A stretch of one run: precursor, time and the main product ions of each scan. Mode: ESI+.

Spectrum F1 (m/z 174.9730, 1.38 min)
97.9942, 18.5% / 106.9992, 35.3% / 116.0048, 18.3% / 117.0028, 9.6% / 125.0098, 22.8% / 134.9404, 9.0% / 134.9866, 11.2% / 137.0011, 100.0% / 137.9954, 16.3% / 138.9499, 9.0% / 140.9641, 10.2% / 146.0053, 60.7% / 156.9644, 9.5% / 174.9710, 28.1%

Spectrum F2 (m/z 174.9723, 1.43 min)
97.9939, 56.1% / 101.0007, 19.2% / 106.9996, 47.7% / 107.9994, 8.5% / 116.0045, 100.0% / 117.0012, 12.6% / 118.0082, 9.9% / 125.0096, 15.8% / 137.0009, 37.7% / 138.9575, 8.0% / 146.0055, 47.3% / 147.0011, 27.0% / 155.0140, 8.7% / 174.9716, 24.2%

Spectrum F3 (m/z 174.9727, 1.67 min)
97.9943, 22.5% / 106.9988, 100.0% / 116.0042, 46.9% / 116.9795, 7.6% / 120.9933, 7.4% / 128.0193, 7.7% / 137.0019, 37.1% / 138.8596, 7.5% / 138.9581, 9.1% / 146.0069, 42.1% / 150.0113, 10.2% / 156.9600, 12.1% / 158.9678, 28.2% / 174.9724, 31.6%

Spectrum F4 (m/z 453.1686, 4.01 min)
226.9203, 5.4% / 300.8884, 6.0% / 312.9311, 7.4% / 314.7822, 6.3% / 319.8876, 6.1% / 350.8793, 9.4% / 354.8385, 6.4% / 356.8997, 6.1% / 372.2211, 5.7% / 375.1913, 5.6% / 376.8934, 7.3% / 391.2230, 6.4% / 405.8400, 6.9% / 453.1653, 100.0%

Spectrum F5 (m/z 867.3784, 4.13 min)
373.8357, 8.3% / 373.8781, 6.9% / 437.2019, 7.0% / 453.1673, 100.0% / 454.1736, 40.7% / 454.2599, 6.6% / 455.1646, 14.4% / 513.7688, 11.0% / 542.7358, 8.9% / 649.6735, 6.9% / 690.7446, 7.5% / 722.6683, 8.0% / 733.3278, 9.0% / 768.1779, 6.0%

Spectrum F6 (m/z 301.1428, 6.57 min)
94.9671, 2.2% / 113.0264, 2.0% / 140.1454, 2.5% / 172.0365, 1.9% / 185.0252, 2.2% / 193.1421, 2.3% / 203.9267, 2.8% / 212.9168, 1.9% / 220.9427, 2.0% / 240.9929, 2.5% / 259.1590, 3.2% / 277.1802, 2.7% / 299.2031, 10.4% / 301.1417, 100.0%

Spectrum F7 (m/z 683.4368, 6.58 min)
158.9618, 5.7% / 222.0090, 5.3% / 301.1330, 5.1% / 302.1461, 5.2% / 328.0621, 5.1% / 355.2244, 5.9% / 378.7964, 5.3% / 407.2280, 5.5% / 436.2268, 6.4% / 597.3198, 6.4% / 624.7740, 5.5% / 631.7882, 7.6% / 646.7588, 5.6% / 683.4319, 100.0%

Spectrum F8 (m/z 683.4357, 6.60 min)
72.9260, 4.8% / 162.9320, 5.5% / 192.0785, 5.2% / 301.1433, 5.8% / 415.0161, 5.9% / 453.7753, 5.6% / 545.0275, 4.7% / 549.2780, 5.0% / 569.7800, 5.7% / 579.2877, 5.0% / 592.8169, 5.5% / 595.2715, 5.6% / 632.8436, 6.3% / 683.4337, 100.0%

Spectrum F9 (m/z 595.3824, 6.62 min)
304.1346, 3.9% / 320.9091, 4.0% / 349.1721, 4.1% / 454.4026, 4.4% / 485.2963, 4.4% / 508.7718, 4.0% / 518.7913, 6.0% / 533.7393, 3.8% / 540.9365, 4.1% / 547.8697, 5.0% / 563.8800, 5.7% / 565.4739, 3.9% / 591.8427, 3.8% / 595.3798, 100.0%

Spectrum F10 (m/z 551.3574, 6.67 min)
74.0370, 4.1% / 155.0656, 3.4% / 159.1115, 4.1% / 165.0916, 3.7% / 200.1084, 4.1% / 303.1407, 3.8% / 356.9494, 3.4% / 368.9193, 3.2% / 436.8437, 4.2% / 449.4429, 3.5% / 455.8486, 3.8% / 465.2452, 4.3% / 524.9410, 3.9% / 551.3560, 100.0%

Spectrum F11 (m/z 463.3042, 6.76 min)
238.9173, 4.0% / 283.9209, 4.0% / 353.2018, 4.4% / 376.8958, 3.8% / 377.1830, 4.5% / 380.9884, 3.8% / 408.9450, 4.8% / 420.8513, 4.4% / 424.1979, 4.5% / 432.3573, 4.2% / 460.3107, 4.0% / 461.2771, 6.4% / 461.7987, 6.7% / 463.3044, 100.0%

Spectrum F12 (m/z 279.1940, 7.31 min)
135.0515, 9.7% / 173.1270, 8.5% / 196.8916, 6.6% / 201.0861, 9.5% / 231.0130, 8.9% / 235.1256, 7.0% / 236.9525, 8.0% / 238.0537, 7.7% / 239.9707, 8.9% / 248.9417, 7.0% / 277.1385, 6.8% / 277.1793, 19.4% / 277.2202, 7.0% / 279.1922, 100.0%

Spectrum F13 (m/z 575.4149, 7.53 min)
220.9341, 9.0% / 226.9563, 7.1% / 235.1363, 6.8% / 293.2045, 16.9% / 294.2042, 7.1% / 308.1576, 7.9% / 308.8708, 7.3% / 334.2340, 6.6% / 492.8949, 9.9% / 507.2391, 6.9% / 513.0922, 7.7% / 526.8478, 7.5% / 573.2689, 9.6% / 575.4158, 100.0%

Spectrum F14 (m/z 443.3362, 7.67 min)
46.0081, 6.0% / 108.0054, 6.6% / 135.0749, 7.1% / 174.0293, 6.6% / 178.9924, 8.7% / 234.0849, 6.5% / 243.1169, 6.3% / 274.9520, 7.6% / 290.9330, 7.6% / 325.3145, 7.4% / 359.9599, 7.1% / 400.2426, 6.8% / 441.7574, 8.1% / 443.3356, 100.0%

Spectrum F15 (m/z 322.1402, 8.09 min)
122.0155, 9.7% / 130.0607, 9.1% / 136.0547, 9.9% / 138.0345, 17.2% / 149.0279, 19.3% / 152.0523, 9.9% / 162.0288, 10.1% / 163.0489, 11.8% / 164.0492, 18.2% / 189.0837, 10.5% / 206.0966, 9.9% / 252.9169, 9.5% / 279.0919, 11.0% / 322.1395, 100.0%

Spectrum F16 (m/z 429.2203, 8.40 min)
158.9682, 11.6% / 170.1049, 5.4% / 226.9522, 18.9% / 266.8373, 5.0% / 276.1670, 5.5% / 300.8568, 5.0% / 360.8618, 6.2% / 372.8043, 7.7% / 382.1542, 5.5% / 386.8648, 11.0% / 391.2332, 6.4% / 392.2149, 4.9% / 427.2990, 11.3% / 429.2153, 100.0%

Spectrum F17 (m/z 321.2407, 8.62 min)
152.9431, 6.1% / 182.9839, 7.9% / 250.1579, 6.3% / 263.9578, 7.0% / 268.9479, 11.3% / 277.2129, 6.3% / 279.1980, 8.8% / 303.2293, 6.6% / 307.1479, 7.9% / 319.1432, 5.8% / 319.2268, 6.0% / 321.2383, 100.0%

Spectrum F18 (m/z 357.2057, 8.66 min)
131.0845, 5.7% / 135.0494, 5.1% / 220.9296, 6.2% / 221.9401, 5.9% / 264.8941, 7.3% / 280.8810, 7.5% / 284.3071, 6.0% / 288.9205, 10.8% / 289.9662, 5.7% / 317.1528, 5.3% / 331.3057, 6.8% / 332.3085, 6.1% / 355.2830, 22.2% / 357.2026, 100.0%

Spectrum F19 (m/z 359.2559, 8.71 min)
90.9756, 5.7% / 213.1113, 4.9% / 216.9198, 6.3% / 226.9533, 12.3% / 288.9232, 14.5% / 290.9252, 5.6% / 320.8524, 5.0% / 332.8556, 5.6% / 342.8203, 5.7% / 356.1661, 6.6% / 357.2060, 14.5% / 357.2459, 6.9% / 357.2939, 5.0% / 359.2549, 100.0%

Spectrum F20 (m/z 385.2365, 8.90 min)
157.0987, 7.4% / 213.1780, 8.2% / 281.1799, 7.9% / 282.1989, 6.3% / 313.2050, 9.8% / 315.2195, 8.8% / 318.9763, 6.5% / 341.2097, 23.6% / 358.8643, 6.5% / 360.2569, 7.1% / 372.7426, 11.0% / 383.2767, 17.7% / 383.3136, 27.2% / 385.2341, 100.0%

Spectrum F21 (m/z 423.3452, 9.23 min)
220.9781, 8.3% / 226.9477, 12.5% / 243.9393, 9.5% / 265.0620, 10.3% / 288.9235, 15.0% / 353.2800, 8.5% / 357.3806, 10.7% / 362.0425, 11.5% / 369.2582, 8.7% / 373.7080, 9.1% / 377.2484, 10.1% / 385.2655, 9.3% / 421.2594, 9.1% / 423.3406, 100.0%

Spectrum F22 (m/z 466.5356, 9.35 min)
132.9846, 9.7% / 136.0593, 9.1% / 226.9438, 11.5% / 240.2355, 8.7% / 242.2840, 7.5% / 270.3109, 9.7% / 332.9138, 7.5% / 363.1300, 10.7% / 364.1092, 8.3% / 387.3268, 11.9% / 419.2884, 7.9% / 420.8058, 9.1% / 463.2534, 7.7% / 466.5326, 100.0%

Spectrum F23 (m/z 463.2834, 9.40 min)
128.9466, 1.9% / 191.9327, 2.6% / 231.1251, 1.9% / 255.1416, 2.1% / 273.1067, 1.9% / 294.9387, 1.9% / 327.9003, 2.0% / 385.2296, 2.8% / 406.4658, 2.3% / 407.2071, 2.1% / 431.2905, 2.2% / 453.8272, 2.0% / 460.2905, 1.9% / 463.2825, 100.0%

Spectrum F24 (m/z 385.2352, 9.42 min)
261.2268, 10.0% / 285.1901, 8.0% / 287.1276, 10.8% / 313.2128, 9.1% / 314.8387, 7.2% / 321.0883, 7.8% / 327.1798, 8.0% / 343.2237, 8.3% / 344.2265, 9.3% / 364.2846, 8.3% / 374.7404, 10.0% / 383.2697, 19.7% / 383.3215, 14.2% / 385.2346, 100.0%

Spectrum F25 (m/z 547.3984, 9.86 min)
156.9816, 8.0% / 175.8557, 8.5% / 193.0156, 71.1% / 211.0297, 7.8% / 226.9499, 8.9% / 272.6952, 10.3% / 277.9294, 9.6% / 305.1376, 100.0% / 306.1388, 20.2% / 307.1432, 8.3% / 323.1480, 30.2% / 502.3392, 7.8% / 512.3477, 8.0% / 545.3683, 10.6%

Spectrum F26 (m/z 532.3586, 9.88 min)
90.9718, 8.0% / 329.2390, 13.5% / 330.2466, 7.5% / 434.9182, 9.2% / 464.3681, 7.6% / 465.2231, 12.3% / 483.3478, 7.6% / 513.7723, 8.0% / 521.3656, 10.6% / 529.5426, 13.0% / 530.3384, 9.5% / 530.3774, 14.4% / 530.5079, 8.0% / 532.3579, 100.0%

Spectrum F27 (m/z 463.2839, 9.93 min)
201.0779, 34.1% / 236.0806, 22.3% / 305.1741, 21.3% / 326.8743, 28.9% / 329.2394, 21.8% / 371.2775, 21.8% / 389.2262, 24.2% / 397.2380, 27.5% / 408.4508, 21.8% / 413.9882, 21.8% / 419.2881, 100.0% / 420.2938, 37.5% / 421.3054, 37.5% / 460.3192, 19.4%

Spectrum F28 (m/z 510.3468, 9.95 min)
127.0394, 10.6% / 144.0746, 10.4% / 166.0849, 11.3% / 188.1027, 11.1% / 226.9515, 17.4% / 297.3292, 10.8% / 307.9061, 11.3% / 373.7047, 8.2% / 374.9086, 9.6% / 489.7978, 8.3% / 499.3502, 9.8% / 505.0763, 9.3% / 508.5795, 45.5% / 510.3434, 100.0%

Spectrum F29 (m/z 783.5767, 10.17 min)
226.9524, 5.4% / 301.1396, 5.8% / 393.2978, 100.0% / 394.3008, 24.3% / 395.3018, 6.0% / 413.2653, 48.8% / 414.2678, 9.9%

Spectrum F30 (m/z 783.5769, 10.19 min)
301.1411, 5.0% / 302.1489, 4.6% / 393.2968, 100.0% / 394.2995, 25.5% / 413.2643, 55.8% / 414.2690, 15.7% / 415.2780, 7.0% / 454.2890, 4.7%

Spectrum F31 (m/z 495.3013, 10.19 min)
158.9594, 9.3% / 226.7911, 5.1% / 226.9504, 14.9% / 240.2696, 4.6% / 270.3102, 5.6% / 286.9671, 5.1% / 289.9181, 4.6% / 297.0166, 5.2% / 362.9327, 5.0% / 382.8394, 5.0% / 413.2668, 4.9% / 414.2687, 8.4% / 493.3051, 5.8% / 495.2998, 100.0%

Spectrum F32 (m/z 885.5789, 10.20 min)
226.9497, 17.0% / 301.1445, 11.7% / 302.1459, 7.3% / 342.1723, 7.6% / 343.9159, 6.9% / 362.9237, 9.5% / 413.2675, 36.1% / 414.2740, 6.4% / 492.5495, 7.3% / 494.5642, 47.3% / 495.3002, 100.0% / 495.5611, 19.8% / 496.3026, 39.9% / 774.2346, 7.9%

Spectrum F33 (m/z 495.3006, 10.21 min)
158.9636, 21.9% / 226.9509, 39.2% / 242.2821, 15.7% / 242.9796, 13.9% / 251.9841, 14.2% / 269.8139, 16.7% / 270.3110, 25.6% / 280.8103, 14.5% / 288.9259, 16.1% / 294.9415, 13.6% / 321.1271, 13.9% / 362.9338, 22.2% / 493.3258, 15.7% / 495.2969, 100.0%

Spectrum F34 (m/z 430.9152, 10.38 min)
158.9640, 12.5% / 187.0765, 9.2% / 202.1597, 11.9% / 226.9512, 100.0% / 243.1373, 6.3% / 298.8578, 7.2% / 300.9637, 6.4% / 311.2884, 7.2% / 320.8702, 11.0% / 362.9235, 8.7% / 384.9840, 7.4% / 428.7266, 8.7% / 429.2386, 21.8% / 429.3054, 12.9%

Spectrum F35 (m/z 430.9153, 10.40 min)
158.9612, 11.9% / 202.1763, 5.0% / 226.9497, 100.0% / 227.9507, 4.3% / 243.1383, 10.4% / 294.9370, 6.1% / 299.2048, 5.4% / 362.9264, 7.5% / 428.3025, 4.8% / 429.2311, 5.5%

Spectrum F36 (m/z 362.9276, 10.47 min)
90.9795, 8.0% / 127.0370, 10.8% / 137.1318, 10.0% / 158.9636, 85.3% / 159.9632, 10.0% / 184.8899, 16.5% / 226.9522, 100.0% / 227.9466, 16.1% / 235.1330, 12.0% / 251.1351, 9.0% / 308.2202, 13.3% / 321.2294, 21.1% / 360.3193, 11.8% / 361.2319, 18.7%

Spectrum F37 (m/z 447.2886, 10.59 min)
135.0515, 5.3% / 146.9097, 6.5% / 188.0999, 6.4% / 203.1034, 6.4% / 242.9231, 14.5% / 245.0381, 8.2% / 245.7208, 5.5% / 369.8319, 5.8% / 371.2385, 6.4% / 380.4098, 5.5% / 382.2995, 8.5% / 427.3602, 5.3% / 432.2631, 7.0% / 447.2852, 100.0%

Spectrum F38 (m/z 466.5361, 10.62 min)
158.9779, 9.7% / 182.1693, 7.2% / 195.1192, 4.9% / 198.0073, 5.0% / 228.9633, 4.9% / 240.2634, 7.0% / 243.9455, 5.0% / 333.0556, 7.3% / 347.2643, 6.6% / 352.8051, 7.0% / 399.3023, 4.9% / 464.2589, 9.5% / 464.3525, 12.0% / 466.5343, 100.0%

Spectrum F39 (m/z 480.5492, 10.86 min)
226.9598, 9.8% / 276.9483, 7.9% / 279.9106, 8.3% / 314.1536, 7.5% / 389.1978, 9.6% / 437.2749, 9.4% / 439.2791, 9.0% / 441.1290, 9.2% / 441.2979, 82.5% / 442.3036, 26.7% / 443.2957, 10.7% / 464.8873, 11.7% / 478.2725, 10.4% / 480.5500, 100.0%

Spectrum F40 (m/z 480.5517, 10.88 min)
95.0853, 9.2% / 158.9626, 7.2% / 199.1373, 6.2% / 215.0680, 7.4% / 243.9358, 6.1% / 261.0588, 7.6% / 315.1415, 5.9% / 317.9993, 6.2% / 391.2730, 7.1% / 441.2974, 100.0% / 442.2978, 21.9% / 446.1419, 5.9% / 464.5175, 7.1% / 480.5479, 47.2%

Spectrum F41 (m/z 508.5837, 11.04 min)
178.0536, 10.7% / 226.9551, 29.2% / 302.9879, 7.2% / 306.8992, 12.6% / 323.8657, 7.6% / 373.1627, 10.7% / 431.3941, 6.6% / 439.1497, 7.1% / 441.2986, 56.8% / 442.2988, 19.1% / 505.2992, 7.2% / 505.8061, 7.8% / 506.3007, 6.6% / 508.5818, 100.0%

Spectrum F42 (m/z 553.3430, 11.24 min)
226.9563, 8.3% / 230.9257, 6.7% / 282.3140, 15.0% / 307.1456, 6.3% / 336.9507, 6.2% / 441.2128, 16.1% / 465.5110, 6.9% / 497.2798, 100.0% / 498.2819, 36.5% / 499.2803, 12.5% / 538.3145, 8.0% / 550.6287, 9.5% / 551.3108, 6.0% / 551.6258, 9.0%

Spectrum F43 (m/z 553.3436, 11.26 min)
226.9532, 7.7% / 252.1582, 7.4% / 254.2421, 9.2% / 441.2157, 12.8% / 442.2200, 8.2% / 455.3078, 7.7% / 455.8643, 7.2% / 497.2773, 100.0% / 498.2825, 55.3% / 499.2814, 15.9% / 550.3755, 7.2% / 550.6090, 8.0% / 550.6422, 11.9% / 551.6284, 11.5%

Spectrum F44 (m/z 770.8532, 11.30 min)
158.9636, 16.4% / 200.9556, 10.6% / 226.9494, 100.0% / 227.9700, 7.4% / 362.9256, 25.5% / 364.2605, 8.4% / 430.9112, 40.2% / 498.8973, 33.5% / 565.2700, 7.8% / 566.8853, 22.3% / 567.8920, 10.1% / 634.8757, 38.7% / 702.8577, 9.1% / 769.0659, 9.1%

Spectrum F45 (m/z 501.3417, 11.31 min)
158.9614, 24.4% / 182.8895, 7.1% / 184.8862, 26.4% / 226.9513, 100.0% / 227.9557, 15.4% / 228.9552, 8.1% / 252.8815, 9.5% / 294.9366, 7.9% / 362.9247, 31.6% / 388.8749, 8.8% / 437.1948, 7.3% / 498.4940, 11.9% / 499.3577, 13.6% / 501.3434, 11.1%

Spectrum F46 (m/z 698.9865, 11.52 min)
158.9624, 18.0% / 226.9514, 100.0% / 282.2797, 10.5% / 294.9337, 9.5% / 362.9225, 23.3% / 430.9126, 66.6% / 447.9225, 11.4% / 498.8982, 16.9% / 566.8865, 39.5% / 575.2185, 9.7% / 619.3332, 13.8% / 669.9575, 10.5% / 696.6398, 14.9% / 698.9844, 23.3%

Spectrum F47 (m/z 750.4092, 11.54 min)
226.9505, 5.6% / 693.3522, 4.2% / 709.3810, 100.0% / 710.3843, 37.5% / 711.3802, 49.3% / 712.3842, 20.5% / 750.4064, 8.1%

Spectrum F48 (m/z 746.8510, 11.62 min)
158.9624, 5.1% / 362.9323, 4.0% / 693.3473, 4.4% / 709.3831, 100.0% / 710.3844, 38.5% / 711.3794, 14.2% / 746.8459, 6.6%

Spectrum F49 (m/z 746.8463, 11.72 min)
226.9495, 11.6% / 311.9500, 4.2% / 352.8286, 5.8% / 494.5684, 4.8% / 498.9233, 5.0% / 693.3609, 10.3% / 694.3629, 4.9% / 709.3828, 100.0% / 709.8904, 4.5% / 710.3807, 25.7% / 711.3832, 31.3% / 735.3781, 5.3% / 746.8453, 15.2%

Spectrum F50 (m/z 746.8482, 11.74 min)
226.9524, 10.0% / 243.9492, 5.4% / 265.1890, 5.5% / 333.0659, 5.8% / 455.8523, 5.6% / 472.8980, 5.8% / 608.8771, 8.3% / 653.2951, 5.5% / 693.3613, 6.7% / 709.3834, 100.0% / 710.3833, 36.0% / 711.3810, 7.9% / 744.8256, 7.2% / 746.8503, 20.1%

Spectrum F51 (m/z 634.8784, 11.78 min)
158.9407, 10.7% / 158.9652, 67.2% / 226.9510, 97.5% / 227.9551, 10.5% / 282.2771, 11.8% / 294.9406, 25.0% / 362.9278, 100.0% / 363.9314, 15.7% / 430.9160, 43.5% / 431.9135, 17.3% / 498.9021, 15.5% / 576.0891, 11.5% / 631.5663, 20.2% / 632.5835, 16.3%

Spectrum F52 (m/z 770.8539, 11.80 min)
158.9619, 22.4% / 160.9645, 8.7% / 226.9502, 100.0% / 362.9243, 33.6% / 397.3889, 7.1% / 406.8998, 7.4% / 430.9143, 69.4% / 498.9030, 36.3% / 566.8872, 20.2% / 567.9090, 8.9% / 568.9034, 10.9% / 634.8710, 16.7% / 703.8686, 8.2% / 768.7524, 8.9%

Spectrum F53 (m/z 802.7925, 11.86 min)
158.9649, 18.9% / 215.0917, 12.6% / 226.9498, 100.0% / 227.9585, 12.2% / 230.9281, 10.1% / 271.2412, 10.1% / 294.9452, 11.8% / 319.1472, 10.9% / 362.9297, 21.6% / 430.9090, 31.3% / 430.9675, 9.9% / 498.9012, 20.6% / 566.8960, 13.0% / 770.8676, 9.9%

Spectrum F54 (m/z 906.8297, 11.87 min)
158.9625, 32.0% / 176.1196, 12.7% / 226.9513, 100.0% / 294.9388, 17.8% / 362.9252, 30.1% / 430.9128, 32.0% / 498.8941, 14.6% / 566.8918, 33.8% / 634.8759, 51.0% / 702.8618, 25.8% / 770.8513, 21.1% / 838.8355, 14.8% / 885.5531, 21.7% / 903.5735, 16.4%

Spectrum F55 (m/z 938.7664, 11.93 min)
140.1459, 11.5% / 158.9634, 32.8% / 226.9512, 100.0% / 226.9906, 12.6% / 362.9237, 18.8% / 430.9134, 11.8% / 503.2410, 12.0% / 566.8876, 13.2% / 634.8809, 14.2% / 639.2762, 10.9% / 702.8677, 21.4% / 770.8502, 12.8% / 935.5646, 14.2% / 936.5809, 12.0%

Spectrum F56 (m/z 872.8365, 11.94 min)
158.9622, 16.5% / 226.9500, 100.0% / 294.9562, 21.6% / 311.9290, 11.9% / 362.9330, 20.1% / 430.9189, 20.6% / 498.9046, 14.5% / 566.8866, 20.3% / 598.8141, 12.8% / 634.8887, 14.5% / 734.8147, 13.6% / 826.7397, 13.2% / 848.2405, 12.5% / 869.7047, 13.6%

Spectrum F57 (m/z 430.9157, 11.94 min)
159.0029, 10.1% / 227.0058, 100.0% / 228.0066, 10.5% / 295.0085, 8.7%

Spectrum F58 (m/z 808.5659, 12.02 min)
146.1872, 100.0% / 147.1891, 9.0% / 148.1898, 4.3% / 150.1979, 5.8% / 159.0375, 15.0% / 227.0583, 23.6% / 228.0620, 7.3% / 295.0799, 4.6% / 363.0978, 7.6% / 417.4620, 4.4% / 439.3565, 4.5% / 506.1107, 4.4% / 584.6721, 5.3% / 635.1971, 4.8%

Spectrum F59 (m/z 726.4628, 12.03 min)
685.7644, 100.0% / 686.7675, 62.2% / 687.7734, 16.4%

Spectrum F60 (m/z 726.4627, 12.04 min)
685.7640, 100.0% / 686.7676, 39.7% / 687.7702, 11.5%

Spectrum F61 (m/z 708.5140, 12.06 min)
159.0407, 17.9% / 227.0620, 19.7% / 383.3246, 22.1% / 439.4155, 11.8% / 440.4228, 12.5% / 495.5046, 100.0% / 496.5062, 24.4% / 551.5932, 42.8% / 552.5941, 26.4% / 607.6844, 14.3% / 608.6818, 14.1% / 663.7736, 62.5% / 664.7744, 33.4% / 706.9757, 35.1%

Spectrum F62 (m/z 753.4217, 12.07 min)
159.0455, 14.3% / 227.0600, 17.7% / 363.1091, 12.9% / 411.0435, 8.4% / 431.1203, 12.1% / 685.7657, 100.0% / 686.7721, 37.1% / 687.7783, 11.1% / 688.7932, 9.0% / 709.7084, 15.7% / 710.7273, 25.3% / 711.7242, 15.2% / 712.7330, 13.3% / 736.9769, 8.7%

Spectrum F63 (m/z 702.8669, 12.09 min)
159.0020, 26.1% / 162.0880, 9.7% / 227.0064, 100.0% / 229.0182, 9.5% / 297.0123, 9.8% / 363.0158, 49.0% / 431.0176, 67.2% / 432.0226, 13.5% / 495.3868, 10.5% / 499.0199, 22.9% / 567.0226, 28.5% / 663.6060, 22.4% / 699.6143, 11.5% / 700.6208, 9.2%

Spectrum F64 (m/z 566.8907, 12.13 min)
159.0015, 30.3% / 216.9777, 6.2% / 227.0052, 100.0% / 228.0131, 8.5% / 295.0089, 17.7% / 350.8882, 4.7% / 363.0135, 79.6% / 364.0229, 5.6% / 431.0160, 64.9% / 432.0190, 6.0% / 457.0576, 5.1% / 494.6842, 4.8% / 510.6803, 6.9% / 533.4304, 4.8%

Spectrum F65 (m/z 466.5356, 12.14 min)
97.1241, 42.8% / 159.0034, 40.2% / 159.9961, 33.0% / 163.0321, 42.8% / 200.0486, 40.2% / 202.0129, 40.2% / 214.2624, 38.4% / 227.0071, 100.0% / 270.3398, 42.8% / 363.0085, 37.5% / 407.4178, 34.8% / 463.3774, 34.8% / 464.4368, 45.5% / 464.8569, 42.0%

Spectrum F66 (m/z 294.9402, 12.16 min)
76.8710, 6.0% / 84.1017, 7.6% / 158.0582, 7.3% / 159.0011, 100.0% / 160.1711, 9.3% / 161.1800, 9.3% / 184.9310, 6.4% / 227.0051, 51.2% / 228.0065, 11.2% / 229.0146, 7.9% / 272.9506, 7.4% / 292.2623, 8.4% / 293.1920, 5.9% / 293.2159, 6.3%

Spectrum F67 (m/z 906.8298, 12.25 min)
158.9636, 16.3% / 226.9519, 100.0% / 362.9235, 34.6% / 430.9174, 21.4% / 498.8990, 25.1% / 519.2363, 15.2% / 520.2462, 26.4% / 521.2501, 15.8% / 566.8925, 19.8% / 606.2821, 28.3% / 634.8848, 18.7% / 702.8677, 17.0% / 903.5679, 43.7% / 904.5680, 39.2%

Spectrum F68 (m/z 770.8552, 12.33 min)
90.9716, 5.8% / 158.9631, 26.7% / 226.9506, 100.0% / 281.0232, 6.2% / 294.9395, 6.8% / 295.9399, 6.2% / 362.9238, 29.1% / 371.1875, 5.7% / 430.9104, 21.7% / 498.7652, 6.1% / 498.8986, 33.4% / 566.8872, 25.8% / 634.8783, 28.4% / 702.8777, 8.6%

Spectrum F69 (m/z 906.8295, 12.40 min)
158.9632, 12.7% / 226.9517, 100.0% / 227.9525, 8.7% / 294.9402, 9.3% / 362.9287, 28.1% / 430.9145, 16.5% / 498.9050, 8.8% / 521.2714, 8.0% / 566.8806, 10.2% / 634.8811, 24.3% / 702.8641, 16.8% / 770.8525, 23.3% / 838.8210, 11.2% / 904.5488, 8.5%

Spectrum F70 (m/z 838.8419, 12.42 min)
158.9633, 13.4% / 174.1342, 5.9% / 226.9508, 100.0% / 228.0130, 5.5% / 362.9227, 23.6% / 363.9320, 6.3% / 430.9167, 17.9% / 498.8996, 8.1% / 499.9012, 6.7% / 566.8858, 27.8% / 567.8825, 6.6% / 634.8785, 24.2% / 702.8632, 14.3% / 770.8638, 19.0%

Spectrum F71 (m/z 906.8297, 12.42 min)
158.9687, 11.5% / 226.9514, 100.0% / 294.9469, 16.5% / 329.2568, 7.3% / 362.9277, 32.6% / 364.9269, 7.7% / 430.9178, 16.2% / 498.9016, 13.1% / 503.8829, 7.5% / 634.8774, 23.5% / 635.0036, 7.7% / 635.8743, 7.3% / 702.8527, 12.9% / 771.8448, 7.9%

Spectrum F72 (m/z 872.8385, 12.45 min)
226.9509, 100.0% / 265.9705, 13.2% / 285.3011, 16.0% / 362.9290, 37.0% / 430.9153, 49.8% / 431.9303, 22.1% / 465.2142, 13.0% / 498.9088, 15.5% / 566.8870, 29.0% / 585.9619, 13.9% / 634.8792, 14.6% / 702.8685, 16.9% / 819.2701, 12.8% / 831.7935, 13.2%

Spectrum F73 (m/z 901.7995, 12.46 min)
226.9518, 100.0% / 263.1347, 9.9% / 294.9418, 12.6% / 354.9099, 9.5% / 362.9279, 29.8% / 377.7286, 9.3% / 430.9131, 47.9% / 459.7570, 9.9% / 566.8849, 13.4% / 634.8675, 16.3% / 702.8721, 13.0% / 770.8500, 16.5% / 833.8268, 9.5% / 855.2502, 10.1%

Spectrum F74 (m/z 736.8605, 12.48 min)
158.9620, 16.3% / 215.0389, 12.3% / 226.9499, 100.0% / 294.9364, 13.8% / 319.2356, 11.5% / 362.9241, 23.2% / 430.9135, 54.7% / 430.9649, 9.4% / 498.8992, 28.0% / 625.7833, 10.4% / 634.8777, 19.2% / 704.8427, 12.9% / 733.8105, 16.7% / 734.5817, 9.8%

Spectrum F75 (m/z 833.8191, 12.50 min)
90.9737, 9.4% / 158.9633, 15.4% / 198.9858, 9.9% / 226.9508, 100.0% / 294.9425, 21.5% / 362.4021, 8.8% / 362.9243, 10.9% / 422.8865, 13.3% / 430.9108, 36.1% / 498.8983, 15.4% / 566.8873, 44.2% / 634.8705, 26.9% / 677.4893, 8.8% / 702.8617, 31.5%

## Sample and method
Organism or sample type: Cyanobacteria
Instrument: maXis
Preparation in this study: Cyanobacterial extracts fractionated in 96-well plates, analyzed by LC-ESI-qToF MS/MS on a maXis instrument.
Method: LC-ESI-qToF MS/MS, maXis
Project: Cyanobacteria
